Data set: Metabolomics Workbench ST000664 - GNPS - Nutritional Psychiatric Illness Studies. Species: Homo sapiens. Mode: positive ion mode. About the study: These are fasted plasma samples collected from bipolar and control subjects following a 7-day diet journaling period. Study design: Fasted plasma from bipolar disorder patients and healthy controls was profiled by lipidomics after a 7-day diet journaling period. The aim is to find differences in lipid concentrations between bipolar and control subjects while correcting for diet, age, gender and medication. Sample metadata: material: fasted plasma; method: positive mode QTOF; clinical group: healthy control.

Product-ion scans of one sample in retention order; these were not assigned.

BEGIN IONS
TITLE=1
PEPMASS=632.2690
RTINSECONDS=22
273.1065 6
299.0847 13
299.1208 14
300.1250 13
301.1022 2
302.1050 2
315.0795 3
315.1152 16
316.0813 3
425.1096 12
446.1806 2
513.1809 9
514.1856 15
572.1920 4
598.1816 4
614.1978 8
615.2074 100
END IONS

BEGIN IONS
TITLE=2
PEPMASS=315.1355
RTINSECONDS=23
112.9011 6
114.8964 8
150.9759 60
183.0956 5
199.1211 10
210.0893 10
212.0929 9
224.1130 8
227.1180 34
232.9801 7
232.9962 21
233.0781 6
239.0822 5
240.0883 9
241.1359 11
252.0980 6
253.1036 6
253.1302 8
254.0938 6
254.9736 13
255.1125 30
269.1281 22
270.1092 7
271.1017 7
272.1161 7
287.1374 25
297.1249 45
315.1336 100
END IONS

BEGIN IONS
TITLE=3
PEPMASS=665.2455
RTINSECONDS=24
188.0720 5
218.9465 3
233.0903 4
269.0959 3
297.1264 4
298.1063 4
299.1381 4
315.0959 16
315.1334 30
333.1078 20
443.1332 8
443.1512 10
461.1565 10
500.9092 4
511.1905 7
511.2114 4
528.2027 6
529.2090 29
547.2121 6
566.9371 3
587.2104 16
605.2382 18
627.2108 3
629.2199 23
629.2568 4
647.2292 38
648.2441 5
665.2472 100
END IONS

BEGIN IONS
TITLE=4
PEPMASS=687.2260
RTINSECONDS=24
112.8966 3
136.9427 3
218.9390 4
260.9241 4
276.9007 9
300.9435 5
316.9159 3
337.0853 3
339.0723 5
424.9332 3
438.1253 2
440.9018 4
448.9743 4
465.1288 11
466.1104 3
483.1319 20
506.9323 5
522.9091 12
569.2060 5
588.8019 4
588.9310 2
589.0132 3
604.9426 3
607.1993 2
627.1793 3
627.2144 12
669.2179 13
687.2186 100
END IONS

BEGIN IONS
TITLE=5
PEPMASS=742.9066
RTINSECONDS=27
112.8974 3
136.9425 23
218.9447 21
234.9175 16
284.9768 15
300.9465 49
316.9165 40
324.9069 3
332.9029 7
382.9442 7
382.9547 4
398.9246 23
464.9350 10
464.9507 25
480.9281 69
496.8982 13
546.9526 26
562.7448 7
562.8804 4
562.9144 7
562.9352 43
562.9526 18
578.8980 43
585.0092 5
644.9199 14
644.9397 30
682.8468 7
742.9031 100
END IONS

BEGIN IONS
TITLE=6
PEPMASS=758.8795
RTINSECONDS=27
136.9374 6
136.9485 5
184.0793 6
218.9450 40
234.9154 11
284.9716 4
300.9443 53
316.9213 65
324.9082 5
332.8926 11
382.9462 5
398.9106 10
398.9208 5
414.8952 22
480.9208 53
496.9047 29
518.8108 6
562.9285 46
578.8763 4
578.8994 51
594.8719 14
660.8992 51
698.8105 5
699.1183 7
758.8788 100
END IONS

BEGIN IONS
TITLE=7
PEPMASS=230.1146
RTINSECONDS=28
57.0744 2
59.0627 4
69.0357 2
81.0721 1
93.0737 4
128.0591 2
153.1234 4
177.1264 2
195.1375 12
202.0778 1
213.1474 12
230.1139 100
END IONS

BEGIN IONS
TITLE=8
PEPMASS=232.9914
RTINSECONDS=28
67.0595 1
119.0826 1
130.1172 1
150.9791 13
151.1190 2
232.9920 100
END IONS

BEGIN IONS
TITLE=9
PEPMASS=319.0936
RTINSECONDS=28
69.0709 1
94.9311 3
136.9408 12
138.9381 18
154.9305 2
160.8999 3
176.8741 3
176.9354 2
218.9426 4
220.9384 4
220.9483 5
236.9154 4
236.9326 1
236.9450 1
259.0129 1
274.9082 3
274.9166 1
301.1173 2
302.1040 3
302.1222 1
319.0955 100
END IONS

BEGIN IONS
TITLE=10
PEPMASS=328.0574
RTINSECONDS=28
85.0313 8
209.1219 12
230.1174 1
237.1086 6
247.2597 4
252.0508 3
255.1138 4
255.1344 3
265.2061 4
293.1755 8
293.2152 8
311.1874 28
328.0589 100
END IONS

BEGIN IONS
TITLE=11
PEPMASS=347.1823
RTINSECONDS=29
59.0623 4
72.0817 2
101.9563 2
125.9675 2
136.9397 3
138.9366 2
138.9706 2
139.0051 2
140.0086 2
166.9501 7
172.9838 3
180.9637 2
188.0677 2
196.0534 2
201.0040 3
215.0535 3
225.1062 2
241.0946 3
259.0465 2
265.1407 9
283.1148 5
285.0205 5
286.9977 6
289.1122 3
302.9695 3
303.0255 5
303.0401 4
347.1851 100
END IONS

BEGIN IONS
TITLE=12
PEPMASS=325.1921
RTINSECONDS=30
59.0621 2
131.1651 4
160.0757 5
160.9015 4
172.0761 5
184.0784 10
198.0930 2
237.1084 1
251.1428 2
307.1822 17
308.0691 6
325.1917 100
END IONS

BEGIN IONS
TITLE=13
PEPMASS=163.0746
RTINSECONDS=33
51.0257 4
51.0307 2
53.0407 4
77.0401 70
79.0544 2
80.0487 4
81.0397 2
84.0813 4
84.0874 3
91.0540 5
102.9692 3
105.0345 100
105.0726 3
106.0662 5
115.0561 4
117.0589 11
117.0706 2
120.0866 3
130.0672 13
132.0835 7
163.0780 97
END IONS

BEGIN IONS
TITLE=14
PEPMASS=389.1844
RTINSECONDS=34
59.0630 2
79.0535 2
105.0685 28
106.0728 16
107.0793 3
116.9675 32
121.0631 4
134.9775 4
152.9878 5
195.0363 100
311.0082 2
371.0556 17
372.2655 3
389.1849 65
END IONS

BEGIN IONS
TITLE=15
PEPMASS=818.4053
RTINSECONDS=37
119.0859 11
135.0806 3
267.1230 2
281.1379 5
387.1804 24
404.2065 14
415.2117 100
432.2381 46
818.4109 20
END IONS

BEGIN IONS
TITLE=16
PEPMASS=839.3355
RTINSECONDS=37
425.1361 28
453.1673 100
839.3384 11
END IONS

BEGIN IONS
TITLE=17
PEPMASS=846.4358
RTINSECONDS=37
119.0863 11
135.0811 3
281.1396 7
415.2119 100
432.2384 43
846.4431 17
END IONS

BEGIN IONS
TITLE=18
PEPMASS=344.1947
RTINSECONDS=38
59.0633 100
85.0291 3
98.9854 4
115.0524 7
134.0957 3
135.0433 8
143.0525 3
152.0598 3
153.0677 4
173.0602 4
174.9837 3
201.0543 33
203.1517 3
215.0251 12
229.1037 2
250.9984 2
251.0110 2
251.0485 4
285.2131 6
286.1440 84
291.2310 3
309.2384 4
327.0240 3
327.0786 71
327.2142 9
344.1977 74
END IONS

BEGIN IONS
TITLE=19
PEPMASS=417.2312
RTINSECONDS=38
91.0544 2
107.0890 2
119.0856 100
120.0892 63
121.0926 20
133.0616 2
135.0807 7
136.0835 4
283.1436 3
END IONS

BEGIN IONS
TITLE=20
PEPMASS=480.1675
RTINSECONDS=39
116.9673 10
134.9783 4
195.0358 100
201.0503 6
223.0612 2
281.0564 5
286.1428 30
371.1007 3
398.2458 3
399.3224 4
403.3302 2
427.3116 3
427.3301 2
445.3165 4
445.3324 16
463.3413 12
480.1735 20
END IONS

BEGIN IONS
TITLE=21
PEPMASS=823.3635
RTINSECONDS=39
409.1618 29
437.1913 100
823.3624 22
END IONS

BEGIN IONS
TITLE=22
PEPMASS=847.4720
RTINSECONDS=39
119.0859 17
120.0891 4
135.0807 5
281.1376 8
282.1409 4
295.1170 2
415.2106 100
416.2150 99
432.2371 44
433.2410 47
END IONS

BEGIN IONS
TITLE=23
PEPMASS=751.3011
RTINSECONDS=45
337.1053 16
437.1922 100
751.3015 12
END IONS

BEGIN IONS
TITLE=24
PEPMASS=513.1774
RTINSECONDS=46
98.9764 1
124.9907 2
185.0128 3
215.0391 3
217.0523 2
229.0557 2
233.0490 4
245.0321 1
245.0468 1
247.0634 2
259.0627 2
275.0584 2
289.0733 2
307.0878 1
319.0846 10
379.1077 10
453.1578 46
471.1649 3
513.1774 100
END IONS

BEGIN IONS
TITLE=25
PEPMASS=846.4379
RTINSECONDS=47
119.0864 10
135.0812 3
281.1388 6
415.2120 100
432.2386 27
846.4403 10
END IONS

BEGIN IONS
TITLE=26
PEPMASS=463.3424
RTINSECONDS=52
59.0626 21
119.0875 5
195.0387 8
221.1539 3
258.2212 3
267.1695 3
289.2175 4
313.2213 5
335.2387 3
342.0150 11
349.2399 4
359.2373 7
377.1969 4
381.1216 11
399.3016 3
399.3250 9
403.2143 5
409.2981 7
409.3246 4
418.2239 14
422.2270 5
427.3157 33
428.2018 4
430.0841 13
445.3282 33
445.3594 4
446.1105 22
463.3380 100
END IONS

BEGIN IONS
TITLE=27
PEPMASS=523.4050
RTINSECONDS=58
59.0627 9
195.0328 3
260.9943 6
337.0237 8
338.0243 7
355.2140 6
365.1335 18
385.2900 28
386.1661 3
393.0851 17
394.0883 33
438.1956 12
449.1456 26
450.1490 100
463.3081 2
467.1818 2
505.3178 4
506.2154 18
506.3632 3
523.4069 43
END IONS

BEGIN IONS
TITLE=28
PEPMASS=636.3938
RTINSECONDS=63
89.0626 3
133.0885 2
163.0786 5
177.1098 4
257.2519 4
343.1575 4
365.1300 3
451.3563 2
522.9398 2
539.4152 22
556.4393 100
636.3955 16
END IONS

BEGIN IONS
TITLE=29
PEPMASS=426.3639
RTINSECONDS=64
59.0625 37
69.0719 8
101.0615 8
133.0799 9
177.1176 3
217.9584 11
219.1692 4
238.9222 12
260.0120 4
283.1810 9
390.3563 25
408.3507 5
409.2971 38
409.3177 100
409.3981 5
426.3624 74
END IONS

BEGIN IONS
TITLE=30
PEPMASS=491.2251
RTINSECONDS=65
59.0639 24
67.0541 1
104.1040 2
127.0377 2
149.1004 1
195.0421 7
199.1454 1
249.2197 2
283.0931 3
329.2594 1
343.2520 4
371.1436 6
371.2116 6
377.2811 3
387.2613 8
431.2524 7
432.2185 11
435.2314 2
437.3259 3
437.3440 9
455.3509 13
455.3680 5
473.3572 11
491.2289 100
END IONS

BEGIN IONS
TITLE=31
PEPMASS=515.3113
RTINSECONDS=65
59.0640 11
100.1135 2
119.0874 3
135.0808 1
217.0209 2
321.2396 2
416.2054 3
434.3845 3
497.3123 1
497.3595 1
498.3807 1
513.6677 2
515.3126 100
END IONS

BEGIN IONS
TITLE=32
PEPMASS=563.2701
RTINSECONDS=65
59.0629 19
195.0394 6
317.1745 4
503.2659 8
503.2980 22
527.2889 1
563.2711 100
END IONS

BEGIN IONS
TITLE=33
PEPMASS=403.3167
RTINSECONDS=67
59.0643 59
119.0854 43
135.0663 19
149.0173 5
269.1458 7
289.2688 20
299.1532 28
343.2295 66
403.3171 100
END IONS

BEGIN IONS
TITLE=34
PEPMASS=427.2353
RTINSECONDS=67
59.0625 29
119.0911 1
225.1270 1
232.9959 1
239.0048 1
323.0268 2
324.3228 1
344.9810 1
367.2384 1
367.3060 1
391.3262 2
392.3048 2
409.3178 2
410.2135 4
410.2850 4
427.2344 100
END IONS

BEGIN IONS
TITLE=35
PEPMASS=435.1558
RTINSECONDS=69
59.0604 1
119.0884 1
120.0908 1
137.0893 1
175.1462 1
193.0131 14
195.0363 3
229.0034 1
286.9400 1
305.1377 11
314.9842 4
315.0142 1
323.1552 1
332.9897 2
375.0092 5
389.3458 2
399.3134 2
417.3133 1
417.3364 3
418.2293 1
418.3303 5
435.1582 100
END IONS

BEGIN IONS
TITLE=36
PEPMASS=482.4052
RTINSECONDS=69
89.0624 8
133.0858 19
173.1336 5
177.1129 5
184.0743 55
195.1239 5
239.1451 5
277.2194 5
279.2260 11
279.2396 9
283.1754 63
285.2463 6
289.2115 6
299.2406 7
305.2460 4
315.2242 7
333.2496 5
383.3386 10
387.3223 9
393.3180 8
401.3427 20
411.3274 23
419.3550 7
429.3356 58
447.3450 70
465.2629 6
465.3585 69
482.3982 100
END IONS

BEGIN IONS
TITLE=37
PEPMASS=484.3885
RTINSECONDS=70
88.0780 10
89.0622 5
119.0857 4
133.0874 7
177.1136 5
187.1458 3
263.1277 19
265.2155 6
279.2406 5
291.2327 5
315.2620 4
317.2461 6
319.2614 3
327.2007 15
371.3370 3
385.3488 9
389.3427 10
389.3716 4
395.3271 10
397.1991 14
403.3542 49
405.3745 8
413.3419 42
421.3664 22
431.3492 82
449.3624 56
467.3686 100
484.3830 85
END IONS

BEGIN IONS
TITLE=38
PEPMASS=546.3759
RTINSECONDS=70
59.0623 1
73.0645 1
89.0625 8
121.0687 4
133.0862 6
147.0828 1
149.1332 1
165.0879 1
177.1108 4
184.0749 6
221.1324 4
247.2027 8
274.2590 2
291.2275 4
335.2580 6
441.3195 1
474.7893 7
505.2975 10
505.3213 4
529.3485 10
537.8632 19
546.3699 100
END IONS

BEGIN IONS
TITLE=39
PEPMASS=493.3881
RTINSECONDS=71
195.0348 27
251.0451 16
252.0483 18
307.1136 4
308.1223 28
323.2636 12
363.1742 9
364.1681 30
395.2739 18
420.2363 37
457.3771 14
458.3315 15
475.3795 39
476.2941 100
END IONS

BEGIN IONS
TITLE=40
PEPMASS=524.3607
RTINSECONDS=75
59.0661 2
85.0995 12
89.0675 5
121.0633 8
133.0845 7
146.0948 5
165.0906 5
177.1204 9
184.0685 6
291.2318 15
452.7707 3
507.3763 13
515.8448 26
524.3629 100
END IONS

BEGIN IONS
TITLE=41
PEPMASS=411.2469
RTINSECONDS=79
72.0879 3
119.0851 2
149.0246 18
149.0321 6
150.0252 12
195.0339 4
217.0169 45
232.9821 4
239.0999 6
292.9977 10
298.2582 3
337.2011 24
351.0448 2
351.0580 3
351.1810 2
358.2889 5
376.2915 25
394.2400 3
394.3302 5
411.2452 100
END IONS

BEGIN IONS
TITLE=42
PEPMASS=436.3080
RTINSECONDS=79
71.0878 17
85.1018 15
89.0632 8
109.1016 4
121.0643 8
133.0862 27
147.0774 13
165.0998 5
177.1127 6
191.1460 6
193.0106 6
193.0192 22
194.0192 6
221.1354 9
291.2346 36
306.1363 29
306.1571 11
316.0118 11
341.2677 31
364.7278 20
373.3071 4
383.3017 12
395.2178 8
401.3198 13
419.2820 30
419.3182 21
427.7943 100
436.3056 87
END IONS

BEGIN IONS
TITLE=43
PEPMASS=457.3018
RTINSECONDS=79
59.0620 53
60.0690 4
161.1310 18
305.2281 31
314.9824 25
314.9978 4
337.2112 13
386.3187 14
396.9930 9
439.3442 10
440.2973 10
457.2971 100
END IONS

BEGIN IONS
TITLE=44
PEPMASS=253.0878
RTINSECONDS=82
59.0632 43
88.9367 2
114.9543 3
116.9684 73
134.9793 7
195.0355 100
253.0880 9
END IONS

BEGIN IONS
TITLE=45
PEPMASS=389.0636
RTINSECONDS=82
116.9681 32
134.9778 5
195.0356 100
207.0324 2
371.0520 19
389.0688 5
END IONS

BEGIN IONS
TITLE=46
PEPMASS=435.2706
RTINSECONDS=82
193.0131 86
305.1357 100
305.1590 23
314.9879 36
323.1579 8
418.1613 3
435.2732 25
END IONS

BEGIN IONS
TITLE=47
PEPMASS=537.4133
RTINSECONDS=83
59.0646 15
81.0681 6
164.1641 8
171.1012 6
223.1586 5
239.0079 7
278.2186 11
370.3024 12
389.3362 3
391.3495 3
392.2951 6
405.3189 6
406.3154 3
416.0312 3
457.3400 8
457.3563 31
483.4067 4
484.3971 11
501.3855 11
501.4029 11
502.3885 34
502.4103 22
519.3927 7
519.4105 33
519.4368 7
520.4003 36
535.6542 7
537.4170 100
END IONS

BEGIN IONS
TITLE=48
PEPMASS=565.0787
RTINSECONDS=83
116.9696 3
136.9301 2
195.0370 30
210.9174 3
252.9517 2
268.9499 5
295.0020 3
311.0049 2
329.0114 21
353.0471 15
371.0516 100
414.1968 6
529.9052 3
565.0762 8
END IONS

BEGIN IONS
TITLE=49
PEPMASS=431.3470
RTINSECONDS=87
59.0634 75
116.9679 3
195.0356 11
237.0834 16
395.2918 2
431.3471 100
END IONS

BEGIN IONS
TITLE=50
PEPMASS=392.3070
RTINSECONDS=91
69.0711 2
83.0851 2
95.0854 3
100.1160 2
113.0609 3
121.1009 7
135.1207 6
137.1365 2
149.0230 5
149.1321 2
150.0270 3
151.1466 3
163.1469 3
227.1867 2
247.2403 17
259.1539 3
265.2527 37
271.9374 3
283.2596 5
332.1514 3
339.2910 37
356.2876 6
357.2989 100
375.3095 19
392.3105 52
END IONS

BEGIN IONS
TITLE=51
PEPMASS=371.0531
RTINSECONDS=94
59.0637 36
116.9665 76
121.0680 5
147.0688 18
159.0133 6
195.0366 95
227.1232 24
228.1276 19
232.9825 4
251.1778 27
268.9497 12
292.9966 13
311.0032 26
329.0013 7
329.0146 7
353.0489 19
371.0518 100
END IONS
